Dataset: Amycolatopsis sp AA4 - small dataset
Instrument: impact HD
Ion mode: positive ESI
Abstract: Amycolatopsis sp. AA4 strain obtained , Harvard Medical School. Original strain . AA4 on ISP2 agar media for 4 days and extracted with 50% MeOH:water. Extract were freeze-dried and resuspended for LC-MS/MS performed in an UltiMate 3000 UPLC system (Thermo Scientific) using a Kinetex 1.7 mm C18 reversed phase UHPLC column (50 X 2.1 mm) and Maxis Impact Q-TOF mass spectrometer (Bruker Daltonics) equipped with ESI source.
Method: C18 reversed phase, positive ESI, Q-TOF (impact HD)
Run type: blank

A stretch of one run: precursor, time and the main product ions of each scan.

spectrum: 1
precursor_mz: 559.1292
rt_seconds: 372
x: [73.0172,209.0118,223.0463,224.0471,225.0460,226.0258,227.0292,266.9902,267.9871,268.9810,281.0381,283.0361,284.9969,285.9949,286.9955,287.9975,299.0503,300.0521,301.0524,305.0011,355.0601,356.0594,357.0591,358.0596,359.0199,359.0608,497.3944,559.1298]
RelativeIntensity: [0.008,0.012,0.026,0.028,0.038,0.014,0.016,0.016,0.008,0.015,0.017,0.019,0.018,0.013,0.028,0.008,0.042,0.020,0.042,0.011,0.018,0.029,0.096,0.021,0.012,0.013,0.013,1.000]

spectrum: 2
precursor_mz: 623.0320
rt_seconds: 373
x: [289.9308,331.9457,351.9456,393.9651,413.9696,415.9657,455.9826,475.9899,477.9836,540.0034,541.0059,558.0140,623.0321]
RelativeIntensity: [0.046,0.048,0.054,0.151,0.097,0.122,0.155,0.148,0.234,0.784,0.061,0.223,1.000]

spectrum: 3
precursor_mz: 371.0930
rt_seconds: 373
x: [73.0148,91.0282,149.0213,169.0111,225.0270,250.9541,251.9492,265.0078,266.9865,267.9885,268.9812,269.9723,270.9574,281.0372,284.9978,285.1233,285.9973,286.9958,299.0492,300.0595,301.0490,303.0106,355.0595,368.4226]
RelativeIntensity: [0.160,0.036,0.084,0.052,0.111,0.063,0.038,0.073,0.562,0.176,0.128,0.044,0.046,0.171,1.000,0.038,0.242,0.087,0.388,0.081,0.066,0.131,0.077,0.074]

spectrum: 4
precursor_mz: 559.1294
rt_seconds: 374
x: [73.0157,208.0140,209.0136,209.0633,223.0460,224.0487,225.0330,226.0233,227.0262,266.9862,267.9821,268.9824,281.0371,282.0407,283.0350,285.0001,285.9940,286.9984,299.0506,300.0487,301.0484,301.1979,302.0508,355.0594,356.0604,357.0599,358.0639,559.1298]
RelativeIntensity: [0.034,0.049,0.035,0.026,0.069,0.061,0.139,0.052,0.068,0.045,0.034,0.032,0.025,0.045,0.065,0.041,0.052,0.083,0.079,0.063,0.156,0.074,0.027,0.069,0.043,0.174,0.039,1.000]

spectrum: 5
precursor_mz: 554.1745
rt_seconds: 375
x: [73.0146,149.0211,207.0174,223.0480,224.0472,225.0269,226.0266,227.0068,266.9850,268.9830,281.0402,282.0414,284.9973,285.9989,299.0506,300.0480,301.0507,313.1666,355.0620,356.0615,357.0580,359.0190,371.0950,372.1005,551.3577,551.6317,552.3494,552.6339]
RelativeIntensity: [0.125,0.077,0.233,1.000,0.162,0.479,0.105,0.069,0.114,0.075,0.257,0.072,0.392,0.201,0.839,0.161,0.112,0.070,0.572,0.369,0.110,0.110,0.139,0.066,0.198,0.144,0.104,0.076]

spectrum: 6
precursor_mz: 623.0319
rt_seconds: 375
x: [269.9252,289.9305,331.9456,351.9503,353.9532,393.9654,413.9680,415.9659,455.9822,457.9789,475.9879,477.9856,540.0038,541.0090,558.0126,623.0327]
RelativeIntensity: [0.039,0.070,0.039,0.058,0.042,0.138,0.107,0.131,0.155,0.058,0.139,0.368,0.775,0.094,0.254,1.000]

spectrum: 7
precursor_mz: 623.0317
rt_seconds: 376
x: [269.9243,287.9360,289.9325,290.9210,291.9286,311.9379,331.9440,333.9377,351.9497,353.9470,393.9612,413.9686,415.9664,455.9820,457.9860,475.9900,477.9881,478.9801,540.0036,541.0095,558.0151,623.0309]
RelativeIntensity: [0.061,0.038,0.079,0.042,0.041,0.043,0.112,0.054,0.057,0.081,0.235,0.116,0.116,0.173,0.046,0.242,0.365,0.040,1.000,0.083,0.292,0.971]

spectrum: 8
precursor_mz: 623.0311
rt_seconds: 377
x: [289.9314,290.9135,309.9401,311.9370,331.9439,333.9387,349.9594,351.9520,353.9469,373.9524,393.9632,395.9596,413.9711,415.9676,455.9827,457.9765,475.9912,477.9847,478.9842,540.0038,541.0069,558.0156,559.0261,602.0270,623.0316]
RelativeIntensity: [0.072,0.063,0.056,0.041,0.127,0.055,0.041,0.097,0.064,0.058,0.231,0.042,0.138,0.125,0.177,0.076,0.224,0.430,0.050,0.898,0.129,0.309,0.054,0.038,1.000]

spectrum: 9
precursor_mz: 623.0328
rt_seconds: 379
x: [269.9223,287.9348,289.9288,290.9131,329.9509,331.9454,351.9488,393.9629,413.9730,415.9685,416.9636,455.9805,457.9780,475.9883,477.9854,540.0028,541.0103,558.0145,623.0306]
RelativeIntensity: [0.041,0.046,0.040,0.042,0.045,0.081,0.068,0.219,0.114,0.091,0.043,0.161,0.056,0.149,0.343,0.912,0.087,0.237,1.000]

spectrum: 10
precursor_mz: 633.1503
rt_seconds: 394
x: [223.0474,224.0494,225.0252,225.0488,226.0298,227.0233,266.9885,284.9986,286.0013,286.9932,299.0517,300.0495,301.0460,341.0072,343.0094,355.0604,356.0624,357.0606,359.0155,359.0623,360.0272,361.0159,371.0902,373.0897,431.0871,433.0810,631.4497,633.1501]
RelativeIntensity: [0.035,0.034,0.039,0.029,0.015,0.012,0.012,0.012,0.018,0.032,0.024,0.014,0.035,0.013,0.013,0.040,0.042,0.076,0.016,0.019,0.013,0.030,0.013,0.013,0.012,0.011,0.014,1.000]

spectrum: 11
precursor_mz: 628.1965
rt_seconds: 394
x: [149.0246,167.0339,207.0139,223.0466,224.0455,225.0274,266.9865,267.9870,281.0358,282.0401,284.9969,285.9998,299.0505,300.0482,301.0485,341.0072,342.0097,355.0602,356.0614,357.0613,358.0642,359.0207,360.0219,361.0171,371.0925,372.0912,373.0809,429.0848]
RelativeIntensity: [0.079,0.052,0.067,0.495,0.151,0.245,0.128,0.051,0.137,0.071,0.387,0.057,0.428,0.104,0.086,0.103,0.052,1.000,0.412,0.159,0.064,0.171,0.053,0.064,0.281,0.108,0.074,0.143]

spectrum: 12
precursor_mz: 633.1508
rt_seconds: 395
x: [73.0146,167.0341,223.0469,224.0510,225.0363,226.0346,227.0276,281.0387,282.0401,283.0345,284.9971,285.9990,286.9955,299.0508,300.0502,301.0482,355.0608,356.0621,357.0589,358.0609,359.0208,359.0611,361.0168,362.0126,372.0890,373.0930,431.0791,633.1499]
RelativeIntensity: [0.014,0.008,0.054,0.026,0.032,0.012,0.011,0.024,0.009,0.010,0.023,0.028,0.043,0.037,0.023,0.039,0.048,0.068,0.113,0.027,0.014,0.017,0.021,0.008,0.010,0.021,0.015,1.000]

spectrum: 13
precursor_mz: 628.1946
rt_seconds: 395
x: [73.0154,167.0333,223.0474,224.0485,225.0258,226.0242,266.9849,267.9860,281.0383,284.9975,285.9968,286.9953,297.0709,299.0500,300.0515,301.0474,303.0101,341.0085,342.0086,355.0612,356.0624,357.0579,359.0202,360.0198,371.0923,372.0934,373.0840,429.0858]
RelativeIntensity: [0.074,0.050,0.494,0.107,0.208,0.045,0.138,0.038,0.140,0.308,0.076,0.059,0.083,0.367,0.113,0.045,0.039,0.085,0.046,1.000,0.372,0.172,0.189,0.058,0.169,0.062,0.059,0.070]

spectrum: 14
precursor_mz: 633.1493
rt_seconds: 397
x: [95.0573,165.0738,176.0467,184.9601,223.0472,225.0331,285.0007,299.0456,301.0439,355.0632,357.0603,631.4185,631.4862,633.1490]
RelativeIntensity: [0.056,0.051,0.051,0.076,0.116,0.086,0.067,0.093,0.071,0.110,0.179,0.073,0.063,1.000]

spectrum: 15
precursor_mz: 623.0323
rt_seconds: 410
x: [290.9145,331.9438,351.9525,393.9644,395.9624,413.9704,415.9672,455.9825,475.9883,477.9836,540.0038,541.0066,558.0161,623.0311]
RelativeIntensity: [0.042,0.087,0.057,0.176,0.051,0.082,0.082,0.136,0.146,0.266,0.921,0.123,0.260,1.000]

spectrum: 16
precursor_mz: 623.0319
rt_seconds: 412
x: [289.9302,331.9452,351.9518,393.9632,413.9697,415.9637,455.9791,457.9812,475.9908,477.9856,540.0040,541.0079,558.0135,623.0312]
RelativeIntensity: [0.042,0.085,0.095,0.151,0.075,0.102,0.165,0.045,0.173,0.308,0.886,0.107,0.287,1.000]

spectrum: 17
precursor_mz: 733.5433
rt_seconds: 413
x: [184.9595,365.0939,369.1808,430.1026,527.1517,700.4740,731.4974,733.5462]
RelativeIntensity: [0.119,0.082,0.055,0.056,0.062,0.053,0.069,1.000]

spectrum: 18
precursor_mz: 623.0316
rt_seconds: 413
x: [287.9339,289.9303,291.9276,309.9407,331.9440,351.9535,353.9451,371.9564,373.9519,393.9622,413.9714,415.9616,455.9818,457.9804,475.9863,477.9845,478.9751,540.0030,541.0045,558.0150,623.0304]
RelativeIntensity: [0.061,0.067,0.046,0.045,0.082,0.055,0.042,0.041,0.041,0.170,0.099,0.094,0.142,0.047,0.145,0.412,0.038,0.868,0.115,0.289,1.000]

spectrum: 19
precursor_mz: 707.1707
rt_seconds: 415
x: [176.0105,176.0463,223.0485,225.0473,266.9856,281.0389,282.0402,283.0426,284.9934,285.9947,299.0508,300.0505,301.0491,341.0062,343.0027,355.0624,356.0618,357.0591,358.0587,359.0165,360.0227,361.0169,365.0978,371.0960,373.0943,431.0788,437.1844,707.1704]
RelativeIntensity: [0.011,0.010,0.027,0.016,0.017,0.012,0.010,0.015,0.020,0.012,0.017,0.027,0.014,0.017,0.011,0.036,0.052,0.066,0.028,0.034,0.014,0.031,0.022,0.022,0.019,0.023,0.014,1.000]

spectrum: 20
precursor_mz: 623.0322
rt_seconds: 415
x: [289.9311,331.9445,333.9330,351.9527,393.9637,413.9709,415.9667,455.9806,457.9791,475.9877,477.9853,478.9848,540.0038,541.0029,558.0150,623.0317]
RelativeIntensity: [0.058,0.096,0.037,0.060,0.170,0.113,0.093,0.119,0.038,0.152,0.244,0.040,0.944,0.101,0.315,1.000]

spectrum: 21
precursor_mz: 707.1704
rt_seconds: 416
x: [223.0487,224.0475,225.0428,266.9851,281.0364,283.0352,284.9995,285.9953,286.9947,297.0717,299.0477,300.0532,301.0493,302.0492,343.0034,355.0609,356.0634,357.0595,358.0622,359.0186,360.0199,361.0173,365.0978,371.0985,372.0915,373.0891,431.0835,707.1696]
RelativeIntensity: [0.040,0.015,0.019,0.017,0.013,0.013,0.029,0.014,0.014,0.013,0.038,0.031,0.027,0.013,0.013,0.052,0.045,0.074,0.019,0.024,0.027,0.033,0.018,0.013,0.015,0.027,0.015,1.000]

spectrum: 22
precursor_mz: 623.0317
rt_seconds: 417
x: [289.9288,331.9471,351.9511,393.9655,413.9711,415.9662,455.9834,457.9827,475.9881,477.9831,478.9800,540.0043,541.0043,558.0126,623.0312]
RelativeIntensity: [0.061,0.061,0.039,0.172,0.115,0.113,0.136,0.055,0.132,0.254,0.049,0.829,0.095,0.204,1.000]

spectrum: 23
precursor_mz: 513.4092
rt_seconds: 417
x: [184.8672,184.9581,192.9875,208.0855,228.2168,245.1351,256.2490,257.2540,274.2622,283.2521,284.2544,365.0998,511.2463,511.3918,513.4132]
RelativeIntensity: [0.047,0.047,0.051,0.042,0.049,0.074,0.258,0.045,0.038,0.134,0.050,0.039,0.044,0.046,1.000]

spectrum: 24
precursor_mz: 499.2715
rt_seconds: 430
x: [123.0162,123.0538,176.0069,176.0463,184.9611,253.0926,497.2740,497.3812,499.2703]
RelativeIntensity: [0.042,0.035,0.044,0.045,0.079,0.044,0.045,0.074,1.000]

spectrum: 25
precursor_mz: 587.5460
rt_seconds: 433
x: [107.9396,179.0109,184.9615,193.0644,365.0987,527.1535,585.4847,587.5485]
RelativeIntensity: [0.022,0.024,0.051,0.020,0.055,0.112,0.037,1.000]

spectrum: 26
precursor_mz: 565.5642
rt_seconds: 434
x: [105.0446,145.0270,176.0060,176.0453,184.9590,281.2831,282.2674,283.2727,284.2800,299.2947,300.2941,309.3165,310.2996,311.3028,312.3034,327.3274,328.3323,353.1699,365.0951,563.3425,565.5699]
RelativeIntensity: [0.045,0.047,0.036,0.046,0.096,0.153,0.956,0.240,0.045,0.260,0.054,0.218,1.000,0.091,0.066,0.247,0.105,0.039,0.052,0.062,0.078]

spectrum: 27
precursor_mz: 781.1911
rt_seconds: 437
x: [149.0219,184.8693,223.0453,225.0393,281.0335,284.9998,285.9920,299.0542,300.0549,301.0552,341.0111,343.0127,355.0610,356.0638,357.0591,359.0254,360.0212,361.0174,371.0928,373.0927,375.0784,429.0800,430.0858,431.0829,447.1169,777.5753,778.5792,781.1897]
RelativeIntensity: [0.014,0.014,0.031,0.016,0.014,0.035,0.014,0.049,0.031,0.020,0.015,0.018,0.066,0.093,0.098,0.032,0.022,0.028,0.027,0.028,0.015,0.020,0.014,0.038,0.014,0.016,0.014,1.000]

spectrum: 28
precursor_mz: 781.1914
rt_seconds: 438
x: [73.0148,149.0233,223.0480,225.0286,225.0434,266.9920,281.0400,282.0425,284.9949,286.9969,299.0507,300.0527,301.0485,342.0093,343.0088,355.0618,356.0628,357.0591,358.0546,359.0189,360.0182,361.0186,365.0952,371.0945,372.0956,373.0908,432.0811,781.1896]
RelativeIntensity: [0.024,0.022,0.055,0.022,0.025,0.019,0.036,0.018,0.026,0.036,0.053,0.042,0.054,0.023,0.023,0.085,0.107,0.108,0.025,0.041,0.030,0.053,0.019,0.039,0.033,0.044,0.022,1.000]

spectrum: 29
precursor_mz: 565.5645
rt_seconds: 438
x: [281.2831,282.2668,283.2692,299.2934,300.2965,309.3140,310.2997,311.3003,327.3253,328.3278,365.0946,565.5598]
RelativeIntensity: [0.149,1.000,0.244,0.269,0.046,0.205,0.914,0.212,0.309,0.065,0.033,0.094]

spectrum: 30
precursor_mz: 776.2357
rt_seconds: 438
x: [149.0253,167.0360,223.0446,266.9843,281.0386,284.9998,285.9945,299.0515,300.0497,341.0050,355.0603,356.0603,357.0591,359.0185,360.0211,361.0185,365.0907,371.0905,372.1005,373.0774,415.0274,429.0828,430.0832,431.0808,445.1114,503.1041,772.4896,773.5060]
RelativeIntensity: [0.081,0.080,0.539,0.116,0.098,0.196,0.090,0.484,0.178,0.135,1.000,0.290,0.190,0.562,0.159,0.130,0.119,0.467,0.131,0.092,0.071,0.220,0.147,0.108,0.068,0.107,0.068,0.078]

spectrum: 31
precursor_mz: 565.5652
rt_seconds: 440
x: [281.2820,282.2668,283.2695,299.2935,300.2963,309.3149,310.2998,311.3034,312.3085,327.3267,328.3298,365.0966,565.5648]
RelativeIntensity: [0.233,0.933,0.220,0.348,0.032,0.216,1.000,0.247,0.034,0.230,0.050,0.044,0.138]

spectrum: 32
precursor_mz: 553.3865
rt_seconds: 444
x: [267.1098,313.1694,314.1734,315.1667,316.1776,323.1315,355.0650,365.0966,550.6262,551.2678,551.3525,551.6262,553.3907]
RelativeIntensity: [0.047,1.000,0.347,0.104,0.050,0.063,0.059,0.068,0.560,0.090,0.928,0.371,0.452]

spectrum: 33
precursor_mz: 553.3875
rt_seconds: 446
x: [162.0254,176.0501,184.8684,203.0343,263.1786,313.1703,314.1717,315.1674,365.0924,550.5764,550.6271,551.3543,551.6290,553.3887]
RelativeIntensity: [0.034,0.034,0.047,0.037,0.039,1.000,0.118,0.078,0.032,0.033,0.307,0.456,0.272,0.377]

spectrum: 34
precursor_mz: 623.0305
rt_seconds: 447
x: [184.9612,269.9242,282.2665,289.9317,291.9279,299.2893,311.9389,329.9474,331.9457,351.9490,365.0948,373.9615,391.9657,393.9657,413.9710,415.9644,416.9476,455.9824,457.9811,475.9896,477.9832,478.9765,540.0029,541.0099,558.0157,559.0285,602.0306,623.0320]
RelativeIntensity: [0.054,0.042,0.046,0.044,0.052,0.040,0.050,0.043,0.107,0.068,0.050,0.039,0.038,0.182,0.160,0.133,0.035,0.105,0.074,0.219,0.261,0.057,0.957,0.058,0.346,0.036,0.035,1.000]

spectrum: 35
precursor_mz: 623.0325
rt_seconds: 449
x: [125.9640,269.9190,289.9302,290.9150,291.9232,292.9128,310.3029,311.9386,331.9433,351.9511,353.9453,371.9580,393.9626,395.9633,413.9704,415.9615,455.9804,475.9888,476.9979,477.9846,478.9744,540.0037,541.0061,558.0136,560.0139,620.4464,623.0312]
RelativeIntensity: [0.033,0.039,0.051,0.067,0.042,0.055,0.035,0.034,0.086,0.061,0.047,0.045,0.196,0.044,0.140,0.098,0.137,0.234,0.035,0.262,0.042,0.708,0.115,0.247,0.037,0.050,1.000]

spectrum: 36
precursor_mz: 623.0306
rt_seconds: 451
x: [125.9656,137.1082,204.9588,209.0674,287.9375,289.9292,311.9402,329.9475,331.9437,351.9458,353.9460,365.0996,393.9633,413.9742,415.9654,455.9854,475.9900,477.9862,478.9755,540.0054,541.0051,558.0158,559.0192,623.0316]
RelativeIntensity: [0.052,0.044,0.067,0.035,0.067,0.042,0.050,0.048,0.154,0.049,0.037,0.045,0.144,0.120,0.101,0.167,0.192,0.314,0.043,0.804,0.135,0.286,0.074,1.000]

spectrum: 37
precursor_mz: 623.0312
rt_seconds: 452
x: [125.9678,247.9164,285.9465,287.9299,289.9340,290.9135,291.9300,329.9528,331.9446,351.9516,373.9564,393.9612,395.9600,413.9725,415.9651,455.9804,457.9754,475.9871,477.9882,478.9795,540.0031,541.0082,558.0149,621.4176,623.0306]
RelativeIntensity: [0.035,0.035,0.035,0.045,0.063,0.051,0.048,0.049,0.066,0.064,0.038,0.178,0.035,0.142,0.088,0.145,0.065,0.151,0.201,0.059,0.791,0.098,0.208,0.058,1.000]

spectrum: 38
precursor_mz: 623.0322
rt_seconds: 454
x: [184.9620,248.9711,269.9226,287.9374,289.9274,289.9979,290.9211,291.9263,309.9411,311.9375,331.9450,351.9511,391.9690,393.9610,395.9611,411.9703,413.9724,415.9688,416.9478,455.9851,457.9828,475.9875,477.9853,478.9752,540.0055,541.0098,558.0151,623.0322]
RelativeIntensity: [0.064,0.048,0.064,0.091,0.055,0.046,0.057,0.045,0.044,0.056,0.098,0.091,0.052,0.232,0.092,0.054,0.132,0.174,0.045,0.142,0.080,0.224,0.398,0.042,0.965,0.084,0.238,1.000]

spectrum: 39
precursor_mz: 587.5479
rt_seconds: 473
x: [132.9672,162.9815,176.0466,179.0083,179.0834,184.9643,283.1047,365.0960,524.0130,527.1589,584.2786,585.4252,585.4995,587.5485]
RelativeIntensity: [0.030,0.035,0.025,0.026,0.026,0.055,0.031,0.084,0.026,0.042,0.027,0.041,0.034,1.000]

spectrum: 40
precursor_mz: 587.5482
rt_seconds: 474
x: [80.9188,137.0350,162.0298,176.0420,184.9606,242.9287,255.0445,283.2608,353.0945,365.0926,377.9821,527.1546,528.1511,585.5087,587.5471]
RelativeIntensity: [0.029,0.036,0.054,0.034,0.090,0.032,0.028,0.026,0.030,0.084,0.025,0.149,0.025,0.031,1.000]

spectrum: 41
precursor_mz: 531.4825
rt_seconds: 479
x: [82.9163,176.0196,176.0442,184.8700,184.9603,192.9886,218.0629,278.1781,346.9709,365.0986,528.1520,529.1578,529.4007,531.4826]
RelativeIntensity: [0.092,0.069,0.080,0.145,0.152,0.062,0.047,0.049,0.048,0.507,0.049,0.089,0.120,1.000]

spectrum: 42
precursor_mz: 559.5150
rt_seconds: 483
x: [179.0048,184.9608,224.9560,557.4399,557.4963,559.5135]
RelativeIntensity: [0.045,0.130,0.058,0.200,0.062,1.000]

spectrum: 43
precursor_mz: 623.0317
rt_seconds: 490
x: [167.9861,176.0435,184.9602,204.0494,210.0328,274.9188,291.8930,301.9958,331.9459,333.9880,346.9537,351.9471,393.9598,413.9751,415.9679,455.9860,475.9937,477.9924,478.9827,540.0065,541.0060,558.0087,559.0231,619.4329,620.4376,621.3366,621.3940,623.0298]
RelativeIntensity: [0.057,0.144,0.113,0.065,0.048,0.051,0.046,0.054,0.054,0.047,0.050,0.057,0.054,0.073,0.073,0.078,0.231,0.144,0.060,0.690,0.132,0.198,0.048,0.119,0.071,0.071,0.082,1.000]

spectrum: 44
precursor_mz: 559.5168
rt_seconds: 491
x: [158.9420,164.9925,176.0106,176.0434,184.9587,192.9885,218.0555,239.1113,353.1504,380.1556,457.2830,557.4395,557.5048,559.5142]
RelativeIntensity: [0.039,0.033,0.037,0.067,0.100,0.037,0.037,0.033,0.039,0.033,0.035,0.097,0.045,1.000]

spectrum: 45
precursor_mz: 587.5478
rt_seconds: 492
x: [118.0590,164.9900,176.0445,184.9594,267.0320,365.0956,527.1598,585.3275,585.4449,585.5185,587.5476]
RelativeIntensity: [0.032,0.037,0.123,0.087,0.027,0.029,0.131,0.033,0.105,0.038,1.000]

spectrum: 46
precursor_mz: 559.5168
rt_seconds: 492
x: [95.0570,132.9655,134.9801,148.0135,158.9431,162.0289,176.0456,177.0646,184.9612,365.0987,557.4371,559.5163]
RelativeIntensity: [0.064,0.057,0.073,0.043,0.057,0.067,0.107,0.062,0.106,0.146,0.104,1.000]

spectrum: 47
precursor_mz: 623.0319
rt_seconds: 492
x: [123.0158,133.9945,140.0456,176.0427,184.9626,211.0751,218.0554,248.9109,274.9143,354.9796,365.0951,393.9631,413.9646,415.9645,455.9797,475.9879,477.9864,478.9838,494.0102,540.0029,541.0024,558.0156,619.3624,619.4493,620.4465,621.3081,621.3979,623.0313]
RelativeIntensity: [0.191,0.080,0.087,0.201,0.105,0.103,0.069,0.063,0.133,0.075,0.079,0.214,0.094,0.128,0.248,0.252,0.336,0.067,0.068,1.000,0.135,0.373,0.080,0.121,0.128,0.065,0.102,0.978]

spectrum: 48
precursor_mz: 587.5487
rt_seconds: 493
x: [123.0524,176.0103,176.0460,184.9597,267.0351,346.9633,365.0920,527.1506,585.3964,585.4482,585.5212,587.5507]
RelativeIntensity: [0.024,0.036,0.056,0.071,0.024,0.028,0.033,0.125,0.047,0.157,0.087,1.000]

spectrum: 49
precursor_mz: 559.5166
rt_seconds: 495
x: [162.9763,175.9975,176.0421,195.0513,210.0300,242.9279,557.4317,559.5145]
RelativeIntensity: [0.036,0.035,0.064,0.039,0.042,0.036,0.177,1.000]

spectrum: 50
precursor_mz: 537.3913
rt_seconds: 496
x: [80.9185,105.0422,140.0503,162.0296,176.0449,179.0072,184.9623,193.0688,203.0342,213.9914,247.1147,253.1221,256.2469,277.1314,281.2772,282.2655,283.2653,299.2913,367.1060,534.5152,537.3924]
RelativeIntensity: [0.052,0.049,0.067,0.094,0.086,0.062,0.133,0.049,0.049,0.077,0.049,0.054,0.098,0.063,0.091,0.342,0.076,0.120,0.049,0.054,1.000]

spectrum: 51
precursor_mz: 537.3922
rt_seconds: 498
x: [162.0302,176.0459,183.0411,184.9610,194.9854,209.0596,242.9394,261.1301,281.2882,282.2673,283.2683,299.2963,307.1414,309.0958,311.2855,365.1027,366.1045,499.2683,535.2145,535.3355,537.3940]
RelativeIntensity: [0.042,0.068,0.030,0.117,0.027,0.051,0.034,0.031,0.036,0.349,0.069,0.039,0.030,0.038,0.054,0.038,0.029,0.038,0.028,0.054,1.000]
